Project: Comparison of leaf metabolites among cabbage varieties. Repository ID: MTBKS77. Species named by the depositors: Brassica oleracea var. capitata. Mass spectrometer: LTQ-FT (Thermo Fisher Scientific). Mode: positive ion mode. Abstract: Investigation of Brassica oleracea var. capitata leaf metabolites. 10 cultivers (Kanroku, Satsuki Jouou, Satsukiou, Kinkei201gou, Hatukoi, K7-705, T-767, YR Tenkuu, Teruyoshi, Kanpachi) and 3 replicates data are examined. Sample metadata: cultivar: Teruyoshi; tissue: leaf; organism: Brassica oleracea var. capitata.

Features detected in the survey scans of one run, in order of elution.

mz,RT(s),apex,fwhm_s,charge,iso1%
223.534,2996,1.6e4,9,-,-
585.429,2996,1.4e4,20,-,-
269.814,2996,1.2e4,25,-,-
810.958,2996,8.5e3,11,-,-
1041.488,2996,7.0e3,39,-,-
1102.769,2996,5.2e3,18,-,-
764.515,2998,4.2e4,18,1,53
308.000,2998,3.7e4,20,-,-
539.621,2998,1.8e4,18,-,-
1139.618,2998,1.4e4,13,-,-
537.149,2998,1.1e4,25,-,-
1118.764,2998,8.3e3,23,-,-
626.477,3000,1.3e4,20,-,-
1101.634,3000,1.3e4,44,-,-
769.471,3000,1.0e4,34,-,-
764.465,3000,6.9e3,22,-,-
380.038,3001,2.9e4,13,-,-
376.021,3001,2.0e4,12,-,-
1118.651,3001,1.8e4,61,-,-
1122.536,3001,1.2e4,30,-,-
767.541,3001,1.2e4,12,-,-
811.903,3001,7.8e3,22,-,-
727.394,3003,9.0e3,52,-,-
1043.657,3005,8.7e3,14,-,-
702.183,3005,5.9e3,16,-,-
235.165,3006,2.4e4,36,-,-
419.315,3006,1.9e4,25,-,-
664.457,3006,1.1e4,12,-,-
610.296,3006,1.1e4,18,-,-
683.464,3006,8.3e3,11,-,-
309.997,3008,2.9e4,25,-,-
1066.642,3008,2.1e4,82,-,-
1200.767,3008,9.9e3,9,-,-
986.605,3010,2.2e4,15,-,-
704.210,3010,8.8e3,9,-,-
1101.766,3012,1.1e4,59,-,-
1119.769,3012,8.9e3,20,-,-
810.338,3012,5.4e3,18,-,-
308.000,3014,3.3e4,14,-,-
1107.676,3014,1.6e4,38,-,-
782.559,3014,1.1e4,11,-,-
379.047,3016,7.7e3,32,-,-
378.053,3017,5.4e3,18,-,-
378.018,3021,2.2e4,38,-,-
376.051,3021,1.1e4,63,-,-
519.138,3021,8.2e3,16,-,-
609.270,3023,3.4e4,27,1,33
726.344,3023,2.4e4,31,-,-
1125.725,3023,1.5e4,27,-,-
704.210,3023,1.3e4,52,-,-
223.531,3023,1.3e4,24,-,-
781.519,3023,1.3e4,18,-,-
777.234,3023,1.3e4,32,-,-
1060.682,3025,1.5e4,11,-,-
629.202,3025,7.8e3,13,-,-
381.025,3025,6.8e3,20,-,-
1118.796,3025,6.6e3,29,-,-
223.532,3026,1.1e4,23,-,-
628.208,3026,7.2e3,14,-,-
732.501,3028,3.7e4,29,1,31
1342.841,3028,1.7e4,23,-,-
732.484,3028,1.4e4,50,1,42
1101.634,3028,1.3e4,18,-,-
770.518,3028,1.1e4,29,-,-
556.172,3028,9.9e3,16,-,-
754.507,3028,5.5e3,14,-,-
1124.721,3030,4.1e4,9,-,-
1176.196,3030,2.8e4,23,2,128
379.029,3030,1.6e4,47,-,-
570.510,3032,1.5e4,29,-,-
734.535,3032,1.4e4,16,-,-
378.053,3032,5.2e3,11,-,-
309.997,3034,3.5e4,14,-,-
810.841,3034,7.2e3,20,-,-
733.581,3035,3.9e4,22,-,-
1341.840,3035,3.5e4,32,-,-
380.037,3035,2.7e4,16,1,26
1133.745,3035,1.4e4,42,-,-
735.571,3035,1.4e4,23,-,-
1119.652,3035,1.4e4,58,1,63
734.553,3035,1.1e4,23,-,-
1140.698,3035,9.4e3,13,-,-
266.232,3037,1.5e4,36,-,-
780.538,3037,1.4e4,27,-,-
754.545,3039,2.6e4,32,-,-
308.000,3041,4.0e4,47,-,-
493.117,3041,3.4e4,138,-,-
309.997,3041,3.2e4,9,-,-
780.515,3043,1.5e4,54,-,-
1043.655,3043,1.2e4,59,-,-
497.111,3043,1.1e4,49,-,-
1118.582,3043,9.4e3,16,-,-
235.165,3044,1.8e4,34,-,-
630.191,3044,1.6e4,72,-,-
1101.767,3044,7.8e3,22,-,-
781.558,3046,4.1e4,79,-,-
380.337,3048,1.5e4,11,-,-
726.477,3048,8.4e3,22,-,-
736.492,3050,1.9e4,43,1,62
610.307,3052,8.9e3,47,-,-
